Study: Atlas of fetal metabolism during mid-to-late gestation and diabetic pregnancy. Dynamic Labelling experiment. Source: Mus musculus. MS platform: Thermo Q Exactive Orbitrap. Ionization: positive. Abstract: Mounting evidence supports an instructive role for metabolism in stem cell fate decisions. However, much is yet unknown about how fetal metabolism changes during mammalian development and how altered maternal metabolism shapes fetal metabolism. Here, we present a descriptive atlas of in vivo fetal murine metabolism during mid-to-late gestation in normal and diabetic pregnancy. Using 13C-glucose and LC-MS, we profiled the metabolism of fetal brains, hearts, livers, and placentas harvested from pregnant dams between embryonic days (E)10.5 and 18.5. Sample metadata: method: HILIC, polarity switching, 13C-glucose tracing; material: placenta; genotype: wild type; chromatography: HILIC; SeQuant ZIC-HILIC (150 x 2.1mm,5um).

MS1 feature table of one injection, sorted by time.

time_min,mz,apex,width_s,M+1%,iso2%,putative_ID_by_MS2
1.76,830.5664,1.8e5,14,-,-,
1.76,85.1006,1.7e5,14,-,-,
1.76,304.2607,1.6e5,14,-,-,
1.76,792.5856,1.6e5,14,-,-,
1.76,766.5728,1.6e5,21,-,-,
1.76,831.5691,1.6e5,18,83,-,
1.76,171.1014,1.5e5,14,-,-,
1.76,193.1223,1.4e5,24,-,-,
1.76,279.0932,1.3e5,18,-,-,
1.80,256.2631,4.9e7,12,18,1,
1.80,537.5346,1.7e7,12,36,5,C34H69N2O2+
1.80,278.2477,8.0e6,12,19,12,
1.80,387.1795,5.0e6,12,21,-,
1.80,228.2319,3.9e6,15,14,-,C14H29NO [M+H]+
1.80,758.5679,2.1e6,18,51,-,PC 34:2; C42H80NO8P [M+H]+
1.80,294.2419,2.1e6,12,17,-,
1.80,760.5830,1.8e6,21,38,14,
1.80,535.5191,1.6e6,12,47,-,
1.80,282.2531,1.3e6,14,-,-,
1.80,786.5990,1.3e6,21,44,29,
1.80,509.5037,1.1e6,9,-,-,
1.80,149.1324,1.1e6,14,-,-,
1.80,261.2211,1.1e6,12,-,-,
1.80,105.0702,1.0e6,9,-,-,
1.80,404.2060,9.9e5,12,-,-,
1.80,297.2898,9.1e5,12,-,-,
1.80,701.5581,8.8e5,12,-,-,
1.80,114.0915,8.4e5,18,-,-,
1.80,83.0850,8.2e5,12,-,-,
1.80,165.1636,7.8e5,14,-,-,
1.80,732.5517,5.6e5,21,58,-,
1.80,210.1850,5.4e5,14,-,-,
1.80,196.1694,5.3e5,14,-,-,
1.80,181.1585,5.0e5,14,-,-,
1.80,292.2261,4.6e5,15,-,-,
1.80,312.2524,4.5e5,12,-,-,
1.80,153.1272,4.1e5,14,-,-,
1.80,254.2476,3.9e5,12,-,-,
1.80,282.3086,3.8e5,21,-,-,
1.80,161.1322,3.7e5,14,-,-,
1.80,325.3207,3.7e5,12,-,-,
1.80,179.1429,3.6e5,12,-,-,
1.80,276.2319,3.5e5,15,-,-,
1.80,267.1226,3.5e5,9,-,-,
1.80,243.2101,3.4e5,12,-,-,
1.80,193.1586,3.2e5,14,-,-,
1.80,70.0651,3.1e5,14,-,-,
1.80,121.0648,3.0e5,9,-,-,
1.80,310.2368,3.0e5,12,-,-,
1.80,189.1635,2.3e5,11,-,-,
1.80,757.5553,2.3e5,14,-,-,
1.80,270.2792,2.3e5,14,-,-,
1.80,238.2165,2.2e5,14,-,-,
1.80,780.5516,2.2e5,18,59,-,
1.80,97.1003,2.1e5,14,-,-,
1.80,281.2468,1.8e5,14,-,-,
1.80,72.0422,1.8e5,14,-,-,
1.80,81.0691,1.8e5,14,-,-,
1.80,123.0804,1.7e5,21,-,-,
1.80,210.1486,1.6e5,24,-,-,
1.80,140.1068,1.5e5,21,-,-,
1.80,804.5515,1.4e5,21,-,-,
1.80,833.5854,1.4e5,18,-,-,
1.80,767.5736,1.4e5,18,-,-,
1.80,163.1116,1.3e5,18,-,-,
1.85,200.2007,2.6e6,9,-,-,
1.85,703.5736,2.4e6,18,49,12,
1.85,283.1173,5.2e5,12,-,-,
1.85,288.2894,3.1e5,12,-,-,
1.85,212.1642,2.1e5,24,-,-,
1.85,119.0492,1.9e5,12,-,-,
1.90,524.3704,1.1e7,15,27,5,LPC 18:0; C26H54NO7P [M+H]+
1.90,112.1123,6.8e6,180,-,-,C7H14N+
1.90,400.3415,1.5e6,12,25,-,
1.90,163.1327,1.3e6,9,-,-,
1.90,568.3390,5.9e5,9,-,-,
1.90,424.3416,3.0e5,9,-,-,
1.90,482.3234,2.6e5,12,-,-,
1.90,198.1488,2.3e5,18,-,-,
1.90,454.2925,2.2e5,9,-,-,
1.90,200.1643,1.4e5,9,-,-,
1.90,89.0601,1.4e5,9,-,-,
1.90,184.0730,1.3e5,15,-,-,
1.96,496.3391,2.5e7,12,26,5,LPC 16:0; C24H50NO7P [M+H]+
1.96,522.3551,2.3e6,12,26,-,
1.96,520.3391,2.3e6,12,-,-,
1.96,172.1330,2.3e6,16,9,-,
1.96,544.3390,2.0e6,12,30,-,
1.96,155.1065,1.0e6,16,-,-,
1.96,226.1799,8.0e5,9,-,-,
1.96,363.2159,7.3e5,9,-,-,
1.96,518.3212,5.3e5,9,-,-,
1.96,494.3235,4.8e5,9,-,-,
1.96,173.1171,3.4e5,21,-,-,
1.96,546.3532,3.0e5,12,-,-,
1.96,345.2054,2.8e5,13,-,-,
1.96,186.1487,2.3e5,24,-,-,
2.01,372.3103,7.8e5,9,-,-,
2.01,347.2211,7.2e5,13,-,-,
2.01,370.2946,7.0e5,13,-,-,
2.01,245.1857,4.5e5,13,-,-,
2.01,482.3602,2.7e5,13,-,-,
2.01,300.2892,2.2e5,13,-,-,
2.06,171.1126,8.3e5,33,10,-,C8H15N2O2+
2.12,184.1331,8.1e5,13,-,-,
2.12,192.1594,5.0e5,10,-,-,
2.12,231.1700,3.6e5,16,-,-,
2.12,217.1544,3.3e5,13,-,-,
2.12,239.1486,3.3e5,13,-,-,
2.12,239.1387,3.0e5,22,-,-,
2.12,120.0809,2.4e5,16,-,-,
2.12,158.1175,2.3e5,13,-,-,
2.12,186.1124,1.5e5,13,-,-,
2.12,315.1333,1.4e5,13,-,-,
2.12,229.1543,1.3e5,10,-,-,
2.12,86.0969,1.2e5,16,-,-,
2.17,212.0948,1.2e7,45,7,5,C7H18NO4S+
2.17,114.0915,1.1e6,16,6,-,
2.17,203.1389,2.7e5,22,8,-,
2.22,234.0766,8.4e5,162,7,4,
2.22,227.1751,3.3e5,16,11,-,C12H23N2O2+
2.22,104.0709,2.8e5,52,-,-,
2.22,260.1852,2.2e5,42,-,-,
2.22,250.0505,1.9e5,158,-,-,C7H17KNO4S+
2.22,194.0844,1.5e5,149,-,-,
2.28,181.0259,2.9e5,16,-,-,
2.28,304.2111,1.3e5,52,16,-,CAR 8:0;O; C15H29NO5 [M+H]+
2.44,79.0218,1.0e6,36,-,-,
2.49,298.0963,8.9e5,23,11,4,5'-methylthioadenosine; C11H15N5O3S [M+H]+
2.66,79.0217,1.1e6,42,-,-,
2.66,144.9819,5.5e5,13,4,46,
2.66,123.0502,1.7e5,13,12,8,
2.66,136.0391,1.7e5,13,9,-,
2.71,123.0553,2.5e7,16,7,-,
2.71,113.1156,5.3e5,46,-,-,
2.71,124.0524,1.9e5,16,8,-,
2.76,153.0656,1.8e6,13,8,-,C7H9N2O2+
2.76,154.0496,2.3e5,20,7,-,
2.87,202.1799,1.9e5,16,12,-,
2.87,258.1695,1.3e5,46,14,-,
2.98,246.1695,6.9e5,33,13,1,
2.98,233.1492,1.9e5,26,10,-,
3.20,240.1014,1.7e5,23,15,-,
3.25,232.1540,1.0e6,29,13,8,C11H22NO4+
3.25,219.1336,1.6e5,26,9,-,
3.25,151.0613,1.4e5,23,-,-,
3.47,268.1035,1.0e6,23,11,2,
3.47,276.1800,6.3e5,33,13,2,CAR 6:0;O; C13H25NO5 [M+H]+
3.47,88.0220,2.4e5,13,-,-,
3.53,134.0270,9.9e5,20,4,-,
3.53,191.0483,6.5e5,26,6,4,C6H11N2O3S+
3.58,220.1176,2.6e6,26,10,1,pantothenic acid; C9H17NO5 [M+H]+
3.58,242.0994,2.9e5,29,10,-,
3.58,202.1072,1.2e5,29,10,-,C9H16NO4+
3.63,113.1156,5.0e5,42,-,-,
3.74,79.0218,9.7e5,13,-,-,
3.74,136.0617,5.7e5,19,6,-,
3.90,114.0663,3.0e6,19,4,-,
3.90,218.1383,2.5e6,25,26,6,
3.90,141.0657,4.4e5,13,7,-,
3.90,118.0864,2.9e5,84,-,-,C5H12NO2+
3.95,166.0723,3.7e5,22,7,12,
4.01,158.1174,1.6e7,22,8,-,
4.01,114.0551,3.1e5,22,7,5,
4.01,318.1904,2.6e5,29,16,-,
4.01,241.1541,1.7e5,35,14,-,
4.01,226.0817,1.6e5,19,12,-,
4.06,120.0809,9.3e6,19,9,-,C8H10N+
4.06,166.0860,8.3e6,19,10,-,C9H11NO2 [M+H]+
4.06,103.0545,4.9e5,16,9,-,
4.06,141.0657,4.7e5,13,7,-,C6H9N2O2+
4.06,149.0596,1.8e5,19,9,-,
4.06,118.0653,1.8e5,19,7,30,
4.11,79.0217,1.0e6,71,3,-,
4.17,255.0905,3.0e6,22,11,4,
4.17,294.1540,2.4e5,25,22,13,
4.17,276.1953,1.9e5,171,-,-,C17H26NO2+
4.17,88.0762,1.7e5,19,-,-,
4.27,104.0709,2.9e5,101,-,-,C4H10NO2+
4.33,137.0457,1.5e7,16,6,-,
4.33,178.0860,3.4e5,19,11,-,
4.33,200.1279,1.8e5,26,12,-,C10H18NO3+
4.38,159.0275,5.7e5,19,6,-,
4.38,112.0508,5.6e5,19,7,-,
4.38,144.0971,2.1e5,16,-,-,
4.43,144.1017,4.5e7,19,8,-,C7H14NO2+
4.43,86.0968,3.1e6,32,2,-,
4.43,262.1643,2.7e6,26,12,1,CAR 5:0;O; C12H23NO5 [M+H]+
4.43,204.0436,1.8e5,19,-,-,
4.43,268.1398,1.4e5,16,-,-,
4.49,144.0958,3.1e5,16,-,-,
4.49,130.0497,1.8e5,10,-,-,
4.49,145.0990,1.6e5,19,-,-,
4.49,228.0974,1.6e5,19,-,-,
4.49,116.0704,1.6e5,13,-,-,
4.49,144.0943,1.4e5,16,-,-,
4.54,132.1018,7.8e6,19,7,-,
4.54,209.0916,7.9e5,16,11,-,Kynurenine; C10H12N2O3 [M+H]+
4.54,192.0652,4.3e5,16,-,-,C10H10NO3+
4.54,319.1392,2.8e5,19,14,-,
4.54,87.1002,1.7e5,19,-,-,
4.54,231.0735,1.5e5,13,-,-,
4.54,136.0755,1.3e5,16,-,-,
4.60,186.0871,2.5e5,13,-,-,
4.60,85.0272,2.0e5,16,-,-,
4.60,198.0872,1.6e5,13,-,-,
4.65,204.1227,1.2e8,16,13,18,C9H18NO4+
4.65,162.0758,7.3e6,16,8,-,Glutamic acid gamma methyl ester; C6H11NO4 [M+H]+
4.65,130.0497,1.7e6,13,7,-,
4.65,145.0493,1.4e6,13,9,9,
4.65,116.0708,1.3e6,13,-,-,
4.65,186.1121,7.6e5,13,-,-,C9H16NO3+
4.65,85.0290,3.8e5,16,-,-,
4.65,84.0448,2.7e5,13,-,-,
4.65,219.0971,1.8e5,10,-,-,
4.70,85.0280,2.4e5,16,-,-,
4.75,118.0812,3.6e6,12,5,5,
4.75,321.2012,1.8e6,15,16,16,
4.75,118.0720,5.7e5,12,-,-,
4.75,303.1906,2.1e5,12,-,-,
4.81,118.0993,8.1e5,15,-,-,
4.81,118.0778,5.4e5,24,-,-,
4.81,118.0681,3.3e5,24,-,-,
4.81,118.1892,2.5e5,24,-,-,
4.85,118.0863,7.5e8,21,0,-,
4.85,235.1647,5.2e7,18,10,1,
4.85,119.0895,4.1e7,21,2,1,
4.85,257.1465,1.2e6,18,-,-,C10H22N2NaO4+
4.85,352.2432,6.7e5,12,-,-,
4.85,140.0680,4.1e5,15,-,-,
4.85,236.1618,3.6e5,18,-,-,
4.85,491.3034,2.9e5,12,-,-,
4.90,118.0897,4.8e6,21,5,64,
4.90,118.0920,1.8e6,21,13,44,
4.90,118.0945,8.3e5,24,-,-,
4.90,118.0728,7.1e5,21,-,-,
4.90,118.1010,6.6e5,18,-,-,
4.90,218.1382,1.7e5,28,-,-,
4.95,118.0818,4.3e6,24,5,4,
4.95,150.0581,1.9e6,12,9,-,Methionine; C5H11NO2S [M+H]+
4.95,118.0932,1.0e6,25,-,-,
5.00,248.1487,4.6e6,19,11,3,CAR 4:0;O; C11H21NO5 [M+H]+
5.00,137.0456,4.2e6,25,6,-,
5.00,133.0317,1.1e6,15,-,-,C5H9O2S+
5.00,291.0692,5.8e5,12,-,-,
5.00,104.0532,5.5e5,15,-,-,
5.00,269.0873,4.1e5,21,-,-,
5.00,307.0432,1.8e5,9,-,-,
5.06,114.0915,2.1e5,57,-,-,
5.11,188.0704,4.0e6,16,12,-,
5.11,205.0969,1.9e6,16,12,-,C11H13N2O2+
5.11,146.0598,2.1e5,13,-,-,
5.11,176.1279,1.8e5,20,-,-,
5.11,280.1384,1.7e5,17,-,-,
5.11,227.0786,1.3e5,13,-,-,
5.16,138.0548,8.2e6,17,7,-,
5.16,79.0218,1.2e6,13,-,-,
5.22,112.1123,7.2e6,258,-,-,C7H14N+
5.22,171.1126,1.1e6,50,8,2,C8H15N2O2+
5.22,139.0501,5.4e5,14,5,2,
5.22,166.0861,4.2e5,14,8,-,C9H12NO2+
5.22,162.1123,4.2e5,14,5,-,C7H16NO3+
5.22,114.0915,2.6e5,17,-,-,
5.22,204.0865,1.5e5,20,-,-,
5.22,239.1385,1.4e5,47,-,-,
5.22,95.0608,1.4e5,62,-,-,
5.22,172.1330,1.4e5,66,9,-,
5.22,275.1595,1.3e5,17,-,-,
5.22,244.0788,1.3e5,20,-,-,
5.28,112.0509,1.2e6,17,5,2,
5.28,104.0709,4.9e5,20,-,-,C4H10NO2+
5.28,244.0924,2.4e5,17,10,-,
5.28,157.0607,1.9e5,14,-,-,C6H9N2O3+
5.28,217.0680,1.8e5,17,-,-,
5.34,261.1440,1.4e5,17,12,-,
5.39,148.0967,4.6e5,17,7,-,C6H14NO3+
5.39,72.0814,1.8e5,10,-,-,
5.39,188.1280,1.7e5,17,8,-,
5.45,267.0582,1.2e5,17,11,-,
5.51,152.0565,1.4e6,17,6,-,
5.56,212.0948,1.6e7,47,7,4,C7H18NO4S+
5.56,72.0814,2.4e6,13,6,-,
5.56,170.0922,1.4e6,16,8,1,
5.56,130.0862,1.1e6,16,7,-,C6H12NO2+
5.56,79.0217,9.7e5,53,2,-,
5.56,127.0502,7.0e5,13,6,-,C5H7N2O2+
5.56,222.0968,3.1e5,20,12,-,
5.56,124.0870,3.1e5,13,6,-,C6H10N3+
5.56,203.1389,2.7e5,16,9,-,
5.56,216.0976,2.5e5,16,10,-,
5.62,176.1279,4.9e5,20,9,-,C8H18NO3+
5.62,166.0722,3.3e5,16,5,10,C6H8N5O+
5.62,234.1331,1.7e5,16,16,-,
5.62,194.0844,1.6e5,62,9,-,
5.62,216.1226,1.3e5,32,-,-,
5.67,240.1086,3.4e5,16,10,-,Dihydrobiopterin; C9H13N5O3 [M+H]+
5.72,192.1227,1.8e5,19,7,-,
5.78,224.1124,4.8e5,19,18,10,C8H18NO6+
5.78,230.1326,1.8e5,19,-,-,
5.83,116.0707,5.5e7,16,7,1,
5.83,327.1575,1.4e5,19,10,-,
5.88,160.0966,2.5e6,16,8,-,C7H14NO3+
5.88,70.0657,1.2e6,13,9,2,
5.88,116.0750,3.6e5,16,6,68,
5.88,284.0983,3.6e5,19,12,-,
5.88,116.0741,2.8e5,16,7,87,
5.88,113.1160,2.8e5,19,-,-,
5.88,306.0801,2.3e5,19,11,-,
5.88,117.0678,2.1e5,16,4,-,
5.94,189.1231,3.1e5,16,-,-,
5.94,116.0666,2.5e5,19,5,31,
5.94,104.0711,1.9e5,26,-,-,
5.99,115.0504,8.4e5,13,5,-,
5.99,133.0607,5.0e5,13,-,-,
5.99,90.0554,2.5e5,13,-,-,
6.04,182.0809,3.9e6,13,9,-,
6.04,165.0542,1.9e6,13,10,-,
6.04,136.0756,1.8e6,13,9,-,C8H10NO+
6.04,146.0810,1.2e6,10,-,-,C6H12NO3+
6.04,122.0812,1.2e6,13,-,-,
6.04,143.0814,7.1e5,13,-,-,
6.04,123.0441,6.5e5,16,7,-,
6.04,119.0492,4.3e5,13,-,-,
6.04,147.0438,3.3e5,10,-,-,
6.04,173.0917,1.6e5,13,-,-,
6.04,100.0760,1.3e5,19,-,-,
6.10,190.1435,3.3e5,13,-,-,C9H20NO3+
6.15,79.0217,1.0e6,18,-,-,
6.20,162.1065,4.3e6,14,-,-,
6.20,162.1004,1.2e6,18,-,-,
6.20,85.0259,1.4e5,15,-,-,
6.25,162.1121,8.8e8,18,8,1,
6.25,163.1094,3.2e6,18,10,-,
6.25,323.2167,1.8e6,12,-,-,C14H31N2O6+
6.25,102.0916,1.4e6,18,-,-,C5H12NO+
6.25,160.1256,1.3e6,18,-,-,
6.25,321.2376,1.2e6,12,-,-,
6.25,103.0392,9.2e5,18,-,-,
6.30,160.1332,2.2e8,14,9,-,C8H18NO2+
6.30,162.1047,4.4e6,20,-,-,
6.30,162.1232,1.1e6,18,-,-,
6.30,161.1300,7.1e5,17,-,-,
6.30,101.0600,3.4e5,17,-,-,
6.30,112.1101,1.5e5,30,-,-,
6.34,146.1174,2.7e7,14,7,-,C7H16NO2+
6.34,160.1265,1.2e6,14,-,-,
6.34,160.1276,9.6e5,11,-,-,
6.34,166.0525,5.5e5,11,-,-,
6.39,175.1074,1.8e6,11,-,-,
6.39,144.1019,1.5e6,11,-,-,
6.39,112.0759,1.9e5,15,-,-,
6.44,104.0709,6.6e5,24,-,-,
6.44,247.1283,1.8e5,9,-,-,
6.49,276.1548,3.3e5,13,-,-,
6.55,118.0864,2.3e6,23,5,-,
6.55,247.0573,3.5e5,13,-,-,
6.55,100.0761,3.1e5,10,-,-,
6.55,193.0946,1.4e5,20,-,-,
6.55,239.1385,1.4e5,39,-,-,
6.55,178.1071,1.3e5,16,-,-,
6.60,79.0218,9.5e5,29,-,-,
6.60,205.0682,5.3e5,16,9,4,
6.60,259.0920,3.1e5,16,12,-,
6.60,250.0504,2.9e5,59,8,-,
6.60,168.0766,2.6e5,13,-,-,
6.60,203.0150,1.3e5,16,-,-,
6.66,234.0766,1.2e6,66,7,6,
6.66,233.0628,2.8e5,13,17,9,
6.66,262.1280,2.4e5,13,-,-,
6.66,203.0525,2.0e5,20,11,-,
6.66,88.0761,1.3e5,56,-,-,
6.71,176.1280,1.4e6,16,8,-,C8H18NO3+
6.71,134.0811,2.0e5,10,-,-,
6.77,102.0553,1.0e6,10,-,-,
6.77,263.0733,2.6e5,19,11,-,
6.77,114.0915,1.7e5,23,-,-,
6.77,121.0688,1.4e5,13,-,-,
6.77,148.0967,1.3e5,16,-,-,
6.82,74.0606,1.2e6,10,5,-,
6.82,252.1073,9.9e5,13,26,17,
6.82,282.1177,7.8e5,16,26,11,
6.82,304.0996,4.2e5,13,20,10,
6.82,258.1274,3.9e5,13,-,-,
6.82,288.1378,2.8e5,16,-,-,
6.82,255.1174,2.6e5,13,-,-,
6.82,280.1092,1.9e5,13,-,-,
6.82,248.1123,1.3e5,13,-,-,
6.82,277.0993,1.3e5,13,-,-,
6.87,212.0948,2.0e7,42,8,5,C7H18NO4S+
6.87,120.0656,1.3e7,13,5,1,C4H10NO3+
6.87,274.0911,1.7e6,16,12,5,C11H16NO7+
6.87,74.0606,1.7e6,10,4,-,
6.87,191.1024,3.4e5,13,-,-,
6.87,234.0967,2.8e5,16,24,16,
6.87,129.0658,1.9e5,16,-,-,
6.87,103.0586,1.9e5,13,-,-,
6.87,314.0838,1.8e5,13,-,-,
6.87,229.1178,1.5e5,42,-,-,
6.87,84.0449,1.5e5,10,-,-,
6.93,332.0944,2.0e6,13,13,-,
